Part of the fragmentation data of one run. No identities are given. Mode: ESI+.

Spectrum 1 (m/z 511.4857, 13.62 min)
strong (>30%): 256.227 283.221 324.347 327.175 397.259 492.385 495.297
medium (5-30%): 243.052 340.358 398.265 423.235 450.517 455.283 463.359 467.290 470.184 473.284 477.261 491.389 493.467 494.356 507.328

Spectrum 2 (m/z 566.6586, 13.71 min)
strong (>30%): 341.301 387.238 387.729 388.237
medium (5-30%): 255.060 342.326 385.800 386.269 388.737 389.197 415.236 507.270
weak (<5%): 241.036 249.060 301.179 359.090 386.758 417.131 433.211 509.236 511.164

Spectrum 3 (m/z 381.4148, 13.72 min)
strong (>30%): 339.336 353.215 362.291 363.327 364.257 369.090
medium (5-30%): 137.147 148.056 159.115 166.990 187.084 229.209 230.897 259.293 263.272 267.022 293.209 322.251 337.060 339.039 367.991 369.741

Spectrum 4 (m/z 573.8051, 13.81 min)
strong (>30%): 263.100 319.050 349.169 363.338 371.147 425.459 467.304 486.423 514.586 520.209 529.364 535.281 536.380 554.324 555.318 557.401 569.290
medium (5-30%): 312.272 377.366 389.116 537.431 571.275

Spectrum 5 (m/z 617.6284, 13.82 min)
strong (>30%): 263.173 287.961 317.231 573.273 581.357 598.206 599.270 600.523 601.296
medium (5-30%): 319.198 340.204 369.397 375.059 457.264 470.272 499.202 517.272 529.417 555.297 572.322 573.579 580.387

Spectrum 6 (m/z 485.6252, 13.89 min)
strong (>30%): 222.147 255.061 256.090 261.239 274.147 321.303 345.022 372.085 405.241 411.178 414.336 463.380 464.477 466.397 467.165 468.290
medium (5-30%): 262.178 312.240 316.084 423.303 439.211 453.387

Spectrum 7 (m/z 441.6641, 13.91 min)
strong (>30%): 233.176 287.187 423.315
medium (5-30%): 172.141 173.169 189.111 191.192 215.179 216.111 217.160 230.116 235.092 243.089 245.160 259.114 267.172 271.172 285.208 405.314 409.174 421.207 424.245

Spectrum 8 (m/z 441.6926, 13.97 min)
strong (>30%): 145.025 147.112 177.162 187.075 189.161 215.176 233.131 235.178 243.160 287.273 405.316 423.276 424.335
medium (5-30%): 149.137 163.114 173.109 191.061 213.206 227.160 255.198 285.309 309.138

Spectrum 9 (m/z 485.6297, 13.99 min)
strong (>30%): 255.216 256.196 274.141 305.154 313.263 314.088 344.944 365.289 373.204 427.263 439.203 440.221 445.259 456.378 463.804 465.480 466.034 466.366 467.389 469.226 469.571 474.723

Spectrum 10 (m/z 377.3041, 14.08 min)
strong (>30%): 251.101 293.183
medium (5-30%): 151.128 157.054 163.140 171.084 197.085 207.080 213.088 223.108 249.055 250.083 253.161 263.183 279.199 283.252 291.196 301.199 305.223 307.128 319.276 357.249

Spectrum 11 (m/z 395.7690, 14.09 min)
strong (>30%): 251.118 269.152 293.136 311.202 325.244 377.302 378.319
medium (5-30%): 199.091 237.208 239.134 241.185 255.182 268.185 271.197 283.186 285.182 297.239 307.247 335.171 339.211 376.335 379.996

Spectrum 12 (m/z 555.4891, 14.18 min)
strong (>30%): 229.068 283.147 294.190 397.174 407.987 425.116 443.122 478.275 483.308 498.823 499.366 511.194 519.072 520.595 521.262 537.263 538.371 539.264
medium (5-30%): 341.178 530.682 536.265 545.366

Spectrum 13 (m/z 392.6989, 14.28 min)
strong (>30%): 149.013 279.034
medium (5-30%): 113.153 149.956 166.999 260.030 280.059 281.098
weak (<5%): 167.992 249.119 260.892 262.005 268.104 278.296 282.115 375.165

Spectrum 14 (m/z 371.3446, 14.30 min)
strong (>30%): 111.091 129.055 147.034 240.963 259.155
medium (5-30%): 258.826 354.940
weak (<5%): 112.096 129.957 148.075 239.996 260.042

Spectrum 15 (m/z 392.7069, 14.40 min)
strong (>30%): 148.995 279.044
medium (5-30%): 150.008 166.983 177.155 199.165 259.773 267.119 268.085 281.130 289.154 307.200
weak (<5%): 261.032 265.147 269.119 290.269 293.127 309.179 320.167 373.275 375.271 376.198

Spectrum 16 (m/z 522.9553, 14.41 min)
strong (>30%): 270.332 298.322
medium (5-30%): 271.320 299.375
weak (<5%): 268.298 272.279 296.328 413.366 505.169

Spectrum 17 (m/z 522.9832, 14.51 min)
strong (>30%): 270.308 298.348
medium (5-30%): 271.334 299.284 367.230 381.260 503.364 505.480 506.430 507.344
weak (<5%): 161.053 232.053 240.866 272.324 318.147 389.772 409.162 419.176 420.222 427.460 504.315 505.075

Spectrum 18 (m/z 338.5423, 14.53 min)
strong (>30%): 303.297 321.261
medium (5-30%): 123.094 128.099 135.120 149.055 163.137 177.140 191.116 205.200 219.243 226.189 254.250 282.252 304.240 322.253
weak (<5%): 107.097 139.138 151.127 153.143 193.194 195.187

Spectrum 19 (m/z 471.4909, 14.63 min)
strong (>30%): 172.089 469.412
medium (5-30%): 173.076 285.941 286.328 286.770 287.969 395.116
weak (<5%): 208.008 210.025 287.034 287.298 290.000 291.768 305.065 317.209 319.077 319.322 359.222 396.076 428.738 452.301

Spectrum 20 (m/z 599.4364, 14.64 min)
strong (>30%): 313.151 371.224 432.256 555.285
medium (5-30%): 291.160 305.149 317.160 369.131 372.273 423.220 467.278 481.226 497.290 507.584 511.287 521.928 552.353 557.214 581.388 582.197 583.306 597.411

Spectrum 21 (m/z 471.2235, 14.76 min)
strong (>30%): 172.061
medium (5-30%): 208.028 285.962 286.801 287.019 288.269 311.022 331.169 388.125 395.015 452.375 453.305 469.353
weak (<5%): 284.052 287.235 301.272 319.040 330.147 335.184 393.022 397.077 429.178

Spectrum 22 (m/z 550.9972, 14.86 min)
strong (>30%): 298.350 535.384
medium (5-30%): 283.147 299.252 341.192 343.153 439.313 465.153 491.344 532.288 533.285 534.234
weak (<5%): 271.092 300.350 339.382 359.266 393.141 425.273 466.155 477.272 487.167 493.304

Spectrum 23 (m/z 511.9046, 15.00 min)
strong (>30%): 255.078 477.338
medium (5-30%): 177.084 197.207 256.183 283.181 304.084 305.071 315.335 327.149 328.141 393.235 448.397 449.166 452.366 467.118 469.326 480.272 492.406 493.348 493.713 494.120

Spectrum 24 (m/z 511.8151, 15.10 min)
strong (>30%): 284.257 327.210 465.242 467.165 469.173 471.259 477.263 493.396 494.159 495.336
medium (5-30%): 227.088 254.988 255.287 256.212 283.200 334.178 396.155 422.322 423.175 449.255 468.225 470.226

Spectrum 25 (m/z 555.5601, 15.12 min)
strong (>30%): 407.990 471.166 511.209 521.397 539.358 551.294 553.327
medium (5-30%): 332.336 339.173 371.148 405.148 423.071 426.228 467.241 493.205 535.243 536.318 537.170 538.456 550.699 551.596 552.298

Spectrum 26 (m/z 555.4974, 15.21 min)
strong (>30%): 263.120 327.149 371.203 408.129 409.035 423.254 439.311 441.422 467.135 493.274 495.441 511.180 512.262 521.462 537.387 545.772 553.476
medium (5-30%): 219.080 316.178 331.142 537.094 539.356

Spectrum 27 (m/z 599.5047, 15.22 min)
strong (>30%): 185.052 355.153 449.200 513.258 537.429 553.505 555.196 556.188 582.349 595.289 597.290
medium (5-30%): 286.984 375.307 438.272 467.129 479.464 511.286 538.410 543.453 557.274 580.342 581.381

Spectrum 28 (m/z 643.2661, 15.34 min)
strong (>30%): 361.185 555.225 556.273 599.236 625.398 641.307
medium (5-30%): 287.107 449.099 467.246 473.152 481.431 557.215 570.479 571.486 581.128 581.347 584.380 600.205 605.408 607.408 623.569 626.309

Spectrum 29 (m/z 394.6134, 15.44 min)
strong (>30%): 134.090 323.237
medium (5-30%): 135.052 282.197 322.212 324.231
weak (<5%): 252.179 253.173

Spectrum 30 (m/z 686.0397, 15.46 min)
strong (>30%): 357.120 448.303 511.116 515.285 529.087 574.460 599.295 600.299 615.615 625.248 629.303 639.242 644.481 648.398 649.366 666.189 669.241 672.270 677.428 683.187 683.363 684.344

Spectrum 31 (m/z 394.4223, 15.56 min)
strong (>30%): 268.147 269.137
medium (5-30%): 134.114 199.112 211.128 213.120 251.138 267.136 309.129 323.183 335.214 336.338
weak (<5%): 225.115 227.133 241.249 252.122 265.152 270.230 283.295 291.183 322.179 375.277

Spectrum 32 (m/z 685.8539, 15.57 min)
strong (>30%): 515.282 579.241 599.214 666.335 679.960 683.536
medium (5-30%): 342.366 404.085 405.088 416.959 419.289 450.178 483.116 488.334 495.459 537.372 541.772 597.211 601.085 643.232 668.398 680.772

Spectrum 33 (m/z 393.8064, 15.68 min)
strong (>30%): 134.086 267.113 268.139 269.145
medium (5-30%): 199.075 251.243 252.119 253.148 270.160 281.179 282.205 291.194 309.143 322.252 323.213 324.205 335.233 375.276 377.220
weak (<5%): 135.073 213.082 336.219

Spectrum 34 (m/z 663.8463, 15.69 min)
strong (>30%): 551.251 607.330
medium (5-30%): 495.257 496.302 552.292 553.308 608.287
weak (<5%): 497.275 543.351

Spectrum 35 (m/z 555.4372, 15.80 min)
strong (>30%): 222.072 371.136 407.997 423.204 431.134 467.117 493.359 497.354 511.207 537.425 551.421
medium (5-30%): 281.106 290.085 301.046 313.138 327.108 354.366 408.960 494.229 512.291 535.293 550.572

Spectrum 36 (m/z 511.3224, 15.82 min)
strong (>30%): 215.051 303.098 465.421 467.210 493.318 507.289
medium (5-30%): 170.970 182.991 197.051 255.222 256.206 278.972 283.139 327.034 368.147 398.314 432.459 437.175 449.227 465.126 468.182 509.239

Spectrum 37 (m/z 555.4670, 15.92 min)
strong (>30%): 281.056 408.110 423.158 493.271 511.184 512.192 519.511 538.370 539.353
medium (5-30%): 299.162 327.084 347.081 367.104 388.101 399.116 408.983 465.462 467.210 494.309 499.463 537.051 540.241

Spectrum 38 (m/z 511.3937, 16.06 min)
strong (>30%): 283.129 327.120 467.195 493.308 495.334
medium (5-30%): 227.135 229.130 303.163 325.068 327.361 339.202 349.083 355.173 379.210 395.146 409.127 463.278 466.423 469.196 492.302 494.389 509.305

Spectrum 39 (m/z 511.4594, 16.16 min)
strong (>30%): 215.074 256.294 283.145 327.202 328.203 449.166 465.390 467.258 468.304 480.320 492.304 493.029 493.335
medium (5-30%): 257.185 299.151 303.047 422.210 423.152 424.159 465.029 494.475 495.202

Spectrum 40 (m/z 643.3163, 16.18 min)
strong (>30%): 371.261 473.228 474.200 475.143 556.159 581.246 599.254 600.207 641.413
medium (5-30%): 302.178 313.255 427.223 429.226 449.170 467.295 476.225 537.291 555.228 557.226 607.334 625.208 641.663

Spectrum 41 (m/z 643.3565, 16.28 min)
strong (>30%): 473.210 474.222 475.188 476.140 599.173 641.353
medium (5-30%): 259.055 321.111 331.141 391.207 423.194 467.126 493.177 555.252 556.184 581.344 582.216 600.322 605.450 620.170 632.491 639.319

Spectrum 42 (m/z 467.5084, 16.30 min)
strong (>30%): 199.011 239.171 259.099 283.147 337.157 339.179 423.226 450.289 451.255
medium (5-30%): 177.180 201.116 281.022 311.037 317.184 348.175 376.147 398.220 426.511 447.123 448.335 449.360 463.280

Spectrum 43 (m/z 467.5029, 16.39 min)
strong (>30%): 173.129 196.165 239.092 259.066 283.128 331.209 337.148 339.019 355.027 409.423 421.393 423.250 447.316 449.129 451.228
medium (5-30%): 149.136 275.210 311.030 364.138 422.155 434.303 445.150

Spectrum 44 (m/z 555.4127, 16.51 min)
strong (>30%): 408.001 511.210 537.208
medium (5-30%): 222.177 303.085 351.957 357.242 371.327 379.116 409.021 423.115 449.233 467.086 469.303 493.342 512.177 513.241 521.272 536.148 539.148 539.342 553.422

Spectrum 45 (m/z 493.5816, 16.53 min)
strong (>30%): 381.241
medium (5-30%): 269.022 382.234
weak (<5%): 243.078

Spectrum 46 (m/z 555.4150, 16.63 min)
strong (>30%): 351.896 407.967 511.230
medium (5-30%): 204.053 223.022 235.129 292.240 303.225 371.319 397.122 405.240 408.987 414.428 427.381 467.232 493.346 509.307 510.333 536.377 538.417 539.360 553.260

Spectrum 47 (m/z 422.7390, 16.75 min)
strong (>30%): 134.098 336.255 337.265
medium (5-30%): 148.108 296.193 322.270 338.260 350.259
weak (<5%): 120.059 135.108 162.170 351.274 378.263

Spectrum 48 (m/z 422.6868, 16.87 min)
strong (>30%): 336.249 337.245
medium (5-30%): 134.120 148.124 322.227 338.272 350.289 351.309
weak (<5%): 120.118 162.136 224.154 296.151 323.194 352.270 364.197

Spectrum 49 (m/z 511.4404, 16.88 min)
strong (>30%): 257.161 283.131 303.188 327.274 328.193 405.132 449.225 465.319 467.172 468.256 492.418 493.292 494.368 495.318 509.354
medium (5-30%): 177.061 227.043 256.171 300.772 423.151 464.335 491.452

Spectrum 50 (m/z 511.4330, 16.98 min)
strong (>30%): 283.093 303.098 327.187 467.047 467.273 495.273
medium (5-30%): 255.133 256.116 265.084 284.168 284.976 361.230 383.202 398.179 405.154 440.366 450.148 462.459 469.053 493.048 493.368 496.243

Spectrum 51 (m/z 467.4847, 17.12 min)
strong (>30%): 239.094 259.077 283.215 310.962 335.085 355.063 421.232 423.196 450.420 451.326
medium (5-30%): 201.117 231.137 295.116 315.065 371.161 405.208 407.160 409.290 420.322 426.310 449.369 450.234

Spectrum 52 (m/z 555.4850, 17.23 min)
strong (>30%): 371.166 408.073 511.174 537.190
medium (5-30%): 176.872 259.082 327.190 347.161 351.885 361.113 405.165 406.117 408.963 423.312 424.261 449.225 467.351 512.266 536.375 538.334 539.086 553.200

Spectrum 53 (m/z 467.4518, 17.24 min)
strong (>30%): 237.173 239.147 259.141 283.173 337.125 339.186 355.046 421.378 423.228 449.296 451.337 463.252
medium (5-30%): 198.961 201.232 215.066 217.109 387.174 422.804 444.876 450.192 464.230 465.288

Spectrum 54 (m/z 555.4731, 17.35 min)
strong (>30%): 408.026 511.244
medium (5-30%): 259.034 286.085 288.193 327.209 340.136 347.154 371.104 377.117 405.190 449.279 453.214 467.251 493.193 494.359 509.167 512.228 536.422 537.417 538.526 539.305

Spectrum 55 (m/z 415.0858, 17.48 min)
strong (>30%): 172.092 229.911
medium (5-30%): 116.050 128.139 173.103 231.891 244.938 261.018 263.228 283.257 285.150 285.971 286.341 287.090 287.345 288.113 301.040 339.099 395.312 396.299 397.221
weak (<5%): 263.006

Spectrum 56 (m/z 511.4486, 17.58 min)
strong (>30%): 256.229 283.272 327.133 467.219 495.309
medium (5-30%): 303.102 311.210 315.272 328.123 335.053 339.282 398.072 405.067 442.102 450.309 465.158 468.205 489.211 492.554 493.480 499.772 509.321

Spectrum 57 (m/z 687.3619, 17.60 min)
strong (>30%): 428.992 430.020 430.997 600.316 643.323
medium (5-30%): 269.015 339.959 354.930 365.116 378.868 432.057 493.265 555.222 582.173 599.209 601.251 619.496 644.259 651.396 682.395 685.304 685.542

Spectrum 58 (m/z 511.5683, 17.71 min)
strong (>30%): 303.086 327.147 423.115 452.191 467.193 491.461 495.331
medium (5-30%): 256.121 283.110 300.805 368.241 431.127 442.144 447.148 450.338 465.435 482.491 489.880 490.655 493.234 494.200 496.400

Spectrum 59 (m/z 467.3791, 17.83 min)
strong (>30%): 313.111 327.151 328.178 337.166 340.121 423.240 426.278 444.480 445.875 449.462 461.923 463.828 464.665 465.162 465.804
medium (5-30%): 135.129 239.083 325.101 329.166 339.112 447.371 456.292

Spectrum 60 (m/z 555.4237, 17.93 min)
strong (>30%): 467.180 511.183
medium (5-30%): 222.064 235.016 339.127 345.191 405.097 408.048 456.253 493.209 521.447 523.420 531.342 531.860 532.367 532.855 536.277 536.469 537.200 537.521 538.732 539.187

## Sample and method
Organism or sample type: Fungi
MS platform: amaZon X
Preparation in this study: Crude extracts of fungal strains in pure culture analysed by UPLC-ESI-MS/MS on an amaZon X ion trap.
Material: crude extract of pure fungal culture
Setting: root endosphere isolate
Method: UPLC-ESI-MS/MS, amaZon X
Project: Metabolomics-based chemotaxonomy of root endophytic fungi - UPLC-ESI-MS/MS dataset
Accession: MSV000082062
